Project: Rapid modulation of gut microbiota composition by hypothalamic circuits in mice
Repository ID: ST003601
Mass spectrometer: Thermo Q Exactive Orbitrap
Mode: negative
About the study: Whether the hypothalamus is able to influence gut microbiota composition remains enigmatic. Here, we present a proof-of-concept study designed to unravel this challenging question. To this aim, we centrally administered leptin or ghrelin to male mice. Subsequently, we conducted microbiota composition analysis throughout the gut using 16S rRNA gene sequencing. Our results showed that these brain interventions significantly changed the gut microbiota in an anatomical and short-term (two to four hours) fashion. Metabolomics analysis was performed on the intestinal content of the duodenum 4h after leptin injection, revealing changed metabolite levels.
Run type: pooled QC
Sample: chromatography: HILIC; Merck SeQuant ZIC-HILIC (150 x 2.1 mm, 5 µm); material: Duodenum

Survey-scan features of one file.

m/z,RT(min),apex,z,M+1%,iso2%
182.9971,15.59,1.6e5,-,-,-
258.1819,15.59,1.2e5,-,-,-
90.9861,15.59,7.6e4,-,-,-
94.0121,15.59,6.3e4,-,-,-
394.8910,15.59,3.0e4,-,-,-
138.0321,15.64,6.0e4,-,-,-
82.9466,15.64,4.6e4,-,-,-
228.9992,15.70,2.2e5,-,-,-
157.0515,15.70,3.5e4,-,-,-
158.8477,15.75,7.8e4,-,-,-
183.0001,15.75,4.3e4,-,-,-
453.2853,15.75,3.8e4,-,-,-
145.9508,15.75,3.3e4,-,-,-
164.8370,15.80,3.6e5,-,-,-
216.8773,15.80,2.2e5,-,-,-
161.8768,15.80,1.3e5,-,-,-
185.8665,15.80,1.3e5,-,-,-
141.8690,15.80,6.7e4,-,-,-
99.0094,15.80,5.7e4,-,-,-
166.8341,15.80,5.6e4,-,-,-
93.0099,15.80,5.0e4,-,-,-
146.9244,15.80,4.5e4,-,-,-
192.9596,15.80,4.4e4,-,-,-
142.9973,15.80,4.4e4,-,-,-
130.0633,15.80,4.0e4,-,-,-
129.0399,15.80,4.0e4,-,-,-
143.8660,15.80,3.9e4,-,-,-
238.9318,15.80,3.9e4,-,-,-
244.9855,15.80,3.8e4,-,-,-
154.9973,15.80,3.6e4,-,-,-
176.8442,15.80,3.3e4,-,-,-
126.8822,15.80,3.1e4,-,-,-
299.9189,15.80,2.6e4,-,-,-
226.9665,15.86,1.5e5,-,-,-
148.0449,15.86,9.7e4,-,-,-
210.9321,15.86,9.7e4,-,-,-
130.9848,15.86,7.3e4,-,-,-
136.9110,15.86,4.3e4,-,-,-
186.8981,15.86,3.7e4,-,-,-
110.0261,15.86,3.4e4,-,-,-
423.2748,15.86,3.1e4,-,-,-
156.0063,15.86,2.8e4,-,-,-
191.8560,15.91,2.1e5,-,-,-
66.0097,15.91,1.2e5,-,-,-
175.9696,15.91,1.1e5,-,-,-
241.8991,15.91,9.9e4,-,-,-
209.9495,15.91,7.4e4,-,-,-
243.9566,15.91,4.8e4,-,-,-
262.9893,15.91,3.5e4,-,-,-
182.9234,15.91,3.1e4,-,-,-
312.9288,15.96,4.0e4,-,-,-
161.8436,15.96,3.7e4,-,-,-
264.9342,15.96,3.5e4,-,-,-
90.9807,16.02,3.8e5,-,-,-
159.8796,16.02,1.4e5,-,-,-
258.1817,16.02,1.2e5,-,-,-
172.8687,16.02,5.1e4,-,-,-
148.9508,16.02,4.2e4,-,-,-
208.9351,16.07,2.4e5,-,-,-
289.0678,16.12,6.3e4,-,-,-
134.0189,16.12,4.9e4,-,-,-
134.0009,16.12,4.2e4,-,-,-
160.0414,16.12,3.6e4,-,-,-
155.0605,16.18,6.1e4,-,-,-
162.0711,16.18,5.1e4,-,-,-
209.9347,16.18,4.5e4,-,-,-
307.0273,16.18,4.0e4,-,-,-
279.2329,16.18,3.8e4,-,-,-
124.0415,16.18,3.7e4,-,-,-
141.9869,16.18,3.1e4,-,-,-
194.0830,16.18,3.0e4,-,-,-
222.0500,16.23,4.2e5,-,-,-
239.0401,16.23,3.7e5,-,-,-
226.0696,16.23,1.8e5,-,-,-
290.0369,16.23,1.2e5,-,-,-
182.9807,16.23,1.2e5,-,-,-
212.0216,16.23,1.1e5,-,-,-
231.0611,16.23,1.0e5,-,-,-
253.9871,16.23,9.7e4,-,-,-
90.0283,16.23,8.3e4,-,-,-
248.0509,16.23,8.2e4,-,-,-
179.0572,16.23,3.4e4,-,-,-
68.9958,16.28,4.5e5,-,-,-
217.9923,16.28,6.2e4,-,-,-
160.8431,16.34,4.8e5,-,-,-
90.9812,16.34,4.6e5,-,-,-
82.9465,16.34,5.7e4,-,-,-
229.9374,16.34,4.0e4,-,-,-
162.8402,16.39,4.3e5,-,-,-
189.8588,16.39,3.7e5,-,-,-
214.8806,16.39,2.4e5,-,-,-
208.9740,16.39,5.6e4,-,-,-
159.9730,16.45,1.1e5,-,-,-
345.2145,16.45,4.7e4,-,-,-
116.9085,16.45,3.9e4,-,-,-
375.2751,16.45,3.9e4,-,-,-
366.9846,16.45,2.5e4,-,-,-
182.9230,16.45,2.3e4,-,-,-
219.1102,16.50,2.7e5,-,-,-
236.1002,16.50,2.1e5,-,-,-
131.0837,16.50,1.3e5,-,-,-
209.0816,16.50,1.0e5,-,-,-
185.0132,16.50,8.4e4,-,-,-
262.9895,16.50,5.5e4,-,-,-
84.9436,16.50,5.2e4,-,-,-
241.0920,16.55,3.8e5,-,-,-
116.0366,16.55,1.4e5,-,-,-
258.0816,16.55,1.4e5,-,-,-
137.0255,16.55,1.4e5,-,-,-
309.0792,16.55,1.4e5,-,-,-
183.1135,16.55,1.3e5,-,-,-
182.9968,16.55,1.3e5,-,-,-
144.0314,16.55,1.0e5,-,-,-
187.0984,16.55,6.5e4,-,-,-
163.0412,16.55,6.3e4,-,-,-
143.0361,16.55,5.6e4,-,-,-
165.0427,16.55,4.4e4,-,-,-
533.1047,16.61,7.8e4,-,-,-
115.0161,16.61,4.9e4,-,-,-
140.9817,16.61,3.3e4,-,-,-
232.9250,16.66,3.2e4,-,-,-
312.9287,16.66,2.6e4,-,-,-
91.0276,16.71,4.3e5,-,-,-
228.9992,16.71,1.8e5,-,-,-
61.9897,16.71,4.1e4,-,-,-
201.1251,16.71,3.2e4,-,-,-
121.0055,16.71,2.9e4,-,-,-
68.9958,16.77,4.6e5,-,-,-
164.8370,16.77,3.5e5,-,-,-
90.9941,16.77,1.8e5,-,-,-
159.8797,16.77,1.6e5,-,-,-
185.8666,16.77,9.6e4,-,-,-
144.0677,16.77,3.3e4,-,-,-
141.0205,16.77,3.2e4,-,-,-
191.8559,16.82,2.1e5,-,-,-
225.0998,16.82,7.2e4,-,-,-
158.8478,16.82,6.8e4,-,-,-
170.9453,16.82,5.9e4,-,-,-
568.3094,16.82,3.7e4,-,-,-
138.8614,16.82,3.4e4,-,-,-
172.8688,16.82,3.3e4,-,-,-
264.9341,16.88,4.9e4,-,-,-
124.9852,16.88,4.2e4,-,-,-
178.8431,16.88,2.9e4,-,-,-
333.9382,16.88,2.7e4,-,-,-
300.9011,16.93,4.7e4,-,-,-
453.2863,16.93,3.3e4,-,-,-
90.9945,16.98,1.2e5,-,-,-
182.9829,16.98,1.1e5,-,-,-
237.9503,16.98,1.0e5,-,-,-
291.0283,16.98,8.7e4,-,-,-
245.0545,16.98,2.8e4,-,-,-
236.9535,17.04,1.4e5,-,-,-
313.9308,17.04,1.0e5,-,-,-
82.9465,17.04,5.0e4,-,-,-
232.9249,17.04,3.6e4,-,-,-
194.9895,17.04,3.1e4,-,-,-
140.0366,17.09,4.8e4,-,-,-
171.9873,17.09,4.0e4,-,-,-
177.0414,17.09,3.5e4,-,-,-
132.9552,17.09,3.3e4,-,-,-
185.0130,17.09,3.1e4,-,-,-
157.9719,17.14,2.7e4,-,-,-
159.9730,17.20,1.5e5,-,-,-
182.9977,17.20,1.2e5,-,-,-
312.0950,17.20,1.1e5,-,-,-
229.0058,17.20,9.0e4,-,-,-
112.0166,17.20,3.7e4,-,-,-
237.9575,17.20,3.3e4,-,-,-
144.0465,17.20,3.3e4,-,-,-
289.0676,17.20,3.0e4,-,-,-
286.9506,17.25,1.0e5,-,-,-
90.9872,17.25,5.3e4,-,-,-
187.1095,17.25,3.0e4,-,-,-
154.9294,17.30,3.1e4,-,-,-
154.9973,17.36,4.7e4,-,-,-
248.9603,17.41,2.0e5,-,-,-
229.0052,17.41,9.5e4,-,-,-
158.9921,17.41,5.7e4,-,-,-
129.0400,17.41,4.9e4,-,-,-
180.9739,17.47,2.5e5,-,-,-
164.9580,17.47,9.1e4,-,-,-
82.9466,17.52,4.2e4,-,-,-
129.0319,17.52,3.8e4,-,-,-
138.8613,17.52,3.7e4,-,-,-
68.9958,17.57,4.3e5,-,-,-
139.0049,17.57,4.0e4,-,-,-
68.0142,17.57,3.1e4,-,-,-
159.9662,17.57,3.0e4,-,-,-
194.9893,17.63,4.4e4,-,-,-
136.9110,17.63,4.3e4,-,-,-
123.0627,17.63,3.6e4,-,-,-
146.9398,17.68,2.0e5,-,-,-
181.9481,17.68,6.5e4,-,-,-
248.8871,17.68,5.1e4,-,-,-
268.1049,17.68,4.6e4,-,-,-
188.9501,17.68,4.4e4,-,-,-
147.9714,17.68,3.1e4,-,-,-
134.0008,17.68,2.8e4,-,-,-
106.0421,17.73,3.3e5,-,-,-
126.9062,17.73,5.4e4,-,-,-
144.9245,17.73,5.4e4,-,-,-
146.9245,17.79,4.0e4,-,-,-
187.0985,17.79,3.8e4,-,-,-
75.0090,17.84,5.1e5,-,-,-
158.8477,17.84,1.7e5,-,-,-
161.8436,17.84,6.0e4,-,-,-
289.0673,17.84,3.5e4,-,-,-
90.9747,17.89,3.9e4,-,-,-
147.0310,17.89,3.8e4,-,-,-
240.9110,17.95,9.4e4,-,-,-
101.0255,17.95,8.7e4,-,-,-
94.0121,17.95,6.8e4,-,-,-
194.0829,17.95,5.5e4,-,-,-
182.8975,17.95,5.3e4,-,-,-
209.9197,17.95,4.0e4,-,-,-
394.8909,17.95,4.0e4,-,-,-
127.9405,17.95,3.7e4,-,-,-
91.0276,18.00,4.6e5,-,-,-
265.8770,18.00,4.3e4,-,-,-
90.9812,18.16,4.7e5,-,-,-
68.9958,18.16,4.3e5,-,-,-
208.9741,18.16,4.3e4,-,-,-
162.8951,18.16,3.5e4,-,-,-
286.9120,18.16,3.1e4,-,-,-
142.9973,18.22,4.8e4,-,-,-
130.0885,18.22,4.1e4,-,-,-
140.0366,18.22,3.9e4,-,-,-
170.8343,18.22,3.6e4,-,-,-
180.9006,18.27,1.4e5,-,-,-
91.0201,18.27,9.1e4,-,-,-
145.9509,18.27,5.2e4,-,-,-
129.9375,18.27,4.3e4,-,-,-
143.0362,18.27,4.0e4,-,-,-
123.0627,18.27,4.0e4,-,-,-
172.9423,18.27,3.8e4,-,-,-
210.9697,18.27,3.7e4,-,-,-
316.9482,18.32,5.7e4,-,-,-
194.9894,18.32,4.2e4,-,-,-
160.0416,18.32,4.1e4,-,-,-
244.9856,18.32,3.9e4,-,-,-
299.9185,18.32,3.3e4,-,-,-
182.9794,18.38,5.8e4,-,-,-
453.2858,18.38,4.4e4,-,-,-
316.8748,18.38,3.9e4,-,-,-
159.9663,18.38,3.4e4,-,-,-
232.9319,18.38,3.1e4,-,-,-
91.0273,18.43,4.4e5,-,-,-
126.0321,18.43,2.8e5,-,-,-
116.0366,18.43,1.4e5,-,-,-
102.0205,18.43,1.1e5,-,-,-
229.0060,18.43,7.9e4,-,-,-
99.0095,18.43,7.1e4,-,-,-
113.0257,18.43,6.3e4,-,-,-
136.0357,18.43,5.9e4,-,-,-
257.8195,18.43,5.1e4,-,-,-
214.9541,18.43,2.6e4,-,-,-
246.1460,18.48,1.5e5,-,-,-
114.9911,18.48,5.0e4,-,-,-
224.0416,18.48,4.8e4,-,-,-
200.0936,18.48,3.7e4,-,-,-
159.0786,18.48,3.3e4,-,-,-
201.1252,18.48,3.2e4,-,-,-
162.9410,18.54,9.1e4,-,-,-
90.9344,18.54,3.8e4,-,-,-
262.9106,18.54,3.0e4,-,-,-
232.9447,18.59,3.5e4,-,-,-
129.0319,18.59,3.3e4,-,-,-
114.0208,18.59,3.2e4,-,-,-
226.9095,18.59,3.0e4,-,-,-
187.1095,18.59,2.9e4,-,-,-
146.9840,18.64,4.6e4,-,-,-
149.0478,18.64,3.9e4,-,-,-
90.9801,18.75,3.8e5,-,-,-
84.0097,18.75,3.5e4,-,-,-
91.0275,18.80,4.8e5,-,-,-
90.9808,18.80,3.6e5,-,-,-
82.9466,18.80,7.5e4,-,-,-
90.0286,18.80,7.0e4,-,-,-
159.9874,18.80,6.8e4,-,-,-
279.2327,18.80,2.9e4,-,-,-
62.9853,18.86,3.9e4,-,-,-
257.9187,18.86,3.8e4,-,-,-
159.0675,18.86,3.3e4,-,-,-
175.9696,18.86,2.6e4,-,-,-
68.0142,18.91,3.4e4,-,-,-
96.0099,18.96,5.7e4,-,-,-
129.0400,18.96,5.2e4,-,-,-
147.0310,18.96,3.0e4,-,-,-
316.8746,19.02,4.3e4,-,-,-
91.0103,19.12,2.2e5,-,-,-
228.9991,19.12,1.8e5,-,-,-
91.0117,19.12,1.7e5,-,-,-
104.0363,19.12,5.4e4,-,-,-
126.9063,19.12,4.8e4,-,-,-
154.9294,19.12,3.6e4,-,-,-
116.9085,19.12,3.4e4,-,-,-
452.3016,19.18,5.6e4,-,-,-
61.9898,19.18,4.1e4,-,-,-
265.9504,19.23,7.9e4,-,-,-
292.8959,19.23,4.2e4,-,-,-
292.9862,19.23,3.0e4,-,-,-
226.9095,19.28,5.1e4,-,-,-
164.9486,19.28,3.8e4,-,-,-
170.8343,19.34,5.1e5,-,-,-
91.0274,19.34,5.0e5,-,-,-
168.8372,19.34,3.1e5,-,-,-
197.8529,19.34,2.9e5,-,-,-
172.8310,19.34,2.2e5,-,-,-
195.8559,19.34,2.1e5,-,-,-
131.0362,19.34,1.2e5,-,-,-
174.8299,19.34,1.1e5,-,-,-
84.9436,19.34,5.9e4,-,-,-
165.0427,19.34,5.3e4,-,-,-
187.1095,19.34,2.6e4,-,-,-
90.9945,19.39,1.4e5,-,-,-
199.8505,19.39,1.1e5,-,-,-
102.0205,19.39,6.0e4,-,-,-
260.9158,19.39,5.9e4,-,-,-
142.0520,19.39,4.3e4,-,-,-
157.8845,19.39,3.5e4,-,-,-
90.9806,19.50,4.0e5,-,-,-
186.8983,19.50,1.5e5,-,-,-
63.9926,19.50,5.7e4,-,-,-
142.9973,19.50,5.1e4,-,-,-
209.9196,19.50,4.2e4,-,-,-
147.0310,19.50,3.1e4,-,-,-
91.0219,19.55,7.1e4,-,-,-
99.0095,19.55,5.3e4,-,-,-
141.8690,19.60,1.6e5,-,-,-
90.9838,19.60,9.9e4,-,-,-
219.0149,19.60,3.8e4,-,-,-
213.9170,19.66,3.5e4,-,-,-
129.0570,19.71,2.3e5,-,-,-
122.8955,19.71,1.2e5,-,-,-
142.9829,19.71,1.1e5,-,-,-
238.9320,19.71,6.6e4,-,-,-
188.8956,19.71,5.4e4,-,-,-
144.9246,19.71,4.1e4,-,-,-
375.2753,19.71,3.8e4,-,-,-
124.0415,19.71,3.3e4,-,-,-
175.9821,19.71,3.0e4,-,-,-
170.8848,19.71,2.8e4,-,-,-
87.0094,19.77,4.8e5,-,-,-
168.8880,19.77,8.0e4,-,-,-
215.8809,19.77,7.1e4,-,-,-
206.9224,19.77,2.4e4,-,-,-
91.0136,19.82,8.7e4,-,-,-
138.8614,19.82,5.3e4,-,-,-
181.0377,19.82,3.7e4,-,-,-
185.8665,19.87,3.2e5,-,-,-
265.8773,19.87,8.0e4,-,-,-
124.9852,19.87,6.2e4,-,-,-
154.9973,19.87,5.2e4,-,-,-
316.9213,19.87,5.1e4,-,-,-
209.9495,19.87,4.8e4,-,-,-
239.9039,19.87,4.4e4,-,-,-
241.8992,19.93,5.4e5,-,-,-
229.0061,19.93,7.1e4,-,-,-
188.9338,19.93,6.7e4,-,-,-
235.9264,19.93,5.3e4,-,-,-
171.9874,19.93,3.8e4,-,-,-
174.0029,19.98,2.5e5,-,-,-
157.0129,19.98,2.1e5,-,-,-
243.8992,19.98,2.1e5,-,-,-
231.9438,19.98,1.2e5,-,-,-
158.9797,19.98,1.1e5,-,-,-
130.9935,19.98,5.1e4,-,-,-
159.8797,20.03,3.9e5,-,-,-
161.8436,20.03,6.4e4,-,-,-
333.9382,20.03,4.2e4,-,-,-
244.9856,20.03,3.8e4,-,-,-
147.9711,20.03,2.9e4,-,-,-
161.8768,20.09,2.3e5,-,-,-
212.8853,20.09,1.5e5,-,-,-
131.0726,20.09,9.7e4,-,-,-
204.9250,20.09,7.1e4,-,-,-
163.8738,20.09,5.7e4,-,-,-
116.9085,20.09,4.8e4,-,-,-
255.8218,20.09,3.8e4,-,-,-
245.8947,20.14,8.8e4,-,-,-
91.0274,20.25,4.3e5,-,-,-
182.9973,20.30,8.8e4,-,-,-
213.8839,20.30,8.3e4,-,-,-
206.9223,20.30,3.5e4,-,-,-
84.0097,20.30,3.4e4,-,-,-
90.9818,20.35,3.5e5,-,-,-
189.9324,20.35,1.4e5,-,-,-
240.9024,20.35,6.9e4,-,-,-
186.8650,20.35,5.1e4,-,-,-
224.0417,20.35,4.5e4,-,-,-
145.9428,20.35,4.4e4,-,-,-
375.2752,20.35,2.8e4,-,-,-
279.2328,20.46,4.8e4,-,-,-
129.0319,20.46,4.1e4,-,-,-
242.9436,20.51,3.7e5,-,-,-
146.9624,20.51,1.4e5,-,-,-
320.8865,20.51,9.4e4,-,-,-
372.9018,20.51,8.4e4,-,-,-
310.9311,20.57,1.4e5,-,-,-
